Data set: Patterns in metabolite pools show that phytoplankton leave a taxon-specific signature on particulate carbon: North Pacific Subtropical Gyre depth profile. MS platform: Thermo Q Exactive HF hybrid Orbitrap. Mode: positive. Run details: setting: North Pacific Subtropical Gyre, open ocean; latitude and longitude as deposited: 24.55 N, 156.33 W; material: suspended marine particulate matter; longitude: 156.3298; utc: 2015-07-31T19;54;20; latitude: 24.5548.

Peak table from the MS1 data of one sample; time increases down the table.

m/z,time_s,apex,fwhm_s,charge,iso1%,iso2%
115.039,250,4.3e5,1,-,-,-
145.050,250,2.7e5,1,-,-,-
99.045,250,2.6e5,1,-,-,-
126.055,250,2.0e5,1,-,-,-
113.024,250,2.0e5,1,-,-,-
110.061,250,2.0e5,1,-,-,-
142.051,250,6.1e4,2,-,-,-
138.055,250,5.7e4,2,-,-,-
416.721,250,5.5e4,2,2,40,-
137.065,250,4.7e4,9,-,-,-
136.076,250,4.7e4,26,-,-,-
171.101,250,4.4e4,3,-,-,-
164.921,250,4.3e4,5,-,-,-
177.055,250,4.3e4,15,-,-,-
143.040,252,1.8e5,270,-,-,-
123.046,252,5.6e4,13,-,-,-
141.047,252,3.5e5,2,1,6,-
111.044,252,3.1e5,1,-,-,-
115.039,252,2.0e5,1,-,-,-
129.055,252,1.6e5,1,-,-,-
109.029,252,1.0e5,1,-,-,-
216.096,252,9.3e4,34,-,-,-
490.286,253,4.3e4,2,-,-,-
452.227,253,4.0e4,2,-,-,-
272.186,253,1.4e5,4,-,-,-
405.135,254,2.5e5,2,1,13,-
156.991,254,2.2e5,86,-,-,-
252.080,254,1.9e5,2,2,20,-
382.150,254,1.6e5,2,-,-,-
417.159,254,5.5e4,1,-,-,-
231.567,254,4.2e4,2,-,-,-
384.162,255,1.5e5,2,-,-,-
260.067,255,6.7e4,2,-,-,-
377.146,255,6.0e4,2,-,-,-
465.231,255,4.0e5,3,1,22,-
443.249,255,3.8e5,2,1,24,-
94.546,255,1.3e5,16,-,-,-
111.044,256,4.6e5,1,-,-,-
488.307,256,3.3e5,3,1,22,-
109.029,256,3.2e5,2,-,-,-
129.055,256,2.5e5,2,-,-,-
115.039,256,2.1e5,2,-,-,-
145.050,256,1.5e5,1,-,-,-
99.045,256,1.5e5,1,-,-,-
126.055,256,1.0e5,1,-,-,-
153.055,256,6.9e4,5,-,-,-
468.245,256,1.1e5,9,1,22,-
445.169,256,3.9e4,9,-,-,-
330.109,258,5.0e4,2,-,-,-
111.021,260,4.0e5,5,-,-,-
370.207,261,1.4e5,3,-,-,-
366.176,261,5.6e4,3,-,-,-
474.255,261,5.1e4,2,-,-,-
375.163,261,4.2e4,3,-,-,-
371.132,261,1.2e5,3,-,-,-
394.208,261,1.0e5,3,-,-,-
440.213,261,7.7e4,5,-,-,-
405.176,262,1.8e5,6,1,22,-
111.021,263,3.8e5,4,-,-,-
496.223,264,7.7e4,2,2,53,-
231.116,265,2.6e5,1,-,-,-
129.055,265,1.6e5,1,-,-,-
115.039,265,1.2e5,1,-,-,-
126.055,265,1.1e5,1,-,-,-
335.124,265,3.9e4,3,-,-,-
442.229,265,5.7e4,2,-,-,-
447.184,266,1.1e5,3,-,-,-
470.260,266,4.9e4,2,-,-,-
260.128,267,1.3e5,3,-,-,-
348.156,268,2.1e5,3,1,17,-
111.021,270,3.8e5,7,-,-,-
288.182,270,1.3e5,3,-,-,-
263.149,270,4.9e4,3,-,-,-
280.176,270,4.8e4,3,-,-,-
285.131,270,4.7e4,3,-,-,-
520.334,270,4.5e4,3,-,-,-
308.207,270,4.2e4,2,-,-,-
111.044,271,3.9e5,1,-,-,-
109.029,271,2.1e5,1,-,-,-
129.055,271,2.0e5,2,-,-,-
115.039,271,1.9e5,1,-,-,-
145.050,271,1.5e5,2,-,-,-
126.055,271,1.2e5,1,-,-,-
110.060,271,1.2e5,1,-,-,-
141.055,271,7.0e4,3,-,-,-
168.066,271,6.8e4,2,-,-,-
502.751,272,8.1e4,2,2,61,-
359.170,272,1.5e5,4,-,-,-
394.208,272,9.1e4,4,-,-,-
456.163,272,1.7e5,2,1,22,-
301.129,272,5.8e4,4,-,-,-
399.163,272,4.3e4,4,-,-,-
422.239,273,2.0e5,4,1,21,-
123.046,274,6.9e4,21,-,-,-
109.029,275,5.3e5,2,-,-,-
115.039,275,5.0e5,1,-,-,-
141.047,275,4.9e5,2,1,16,-
145.050,275,3.0e5,1,-,-,-
113.024,275,2.9e5,1,-,-,-
126.055,275,2.5e5,1,-,-,-
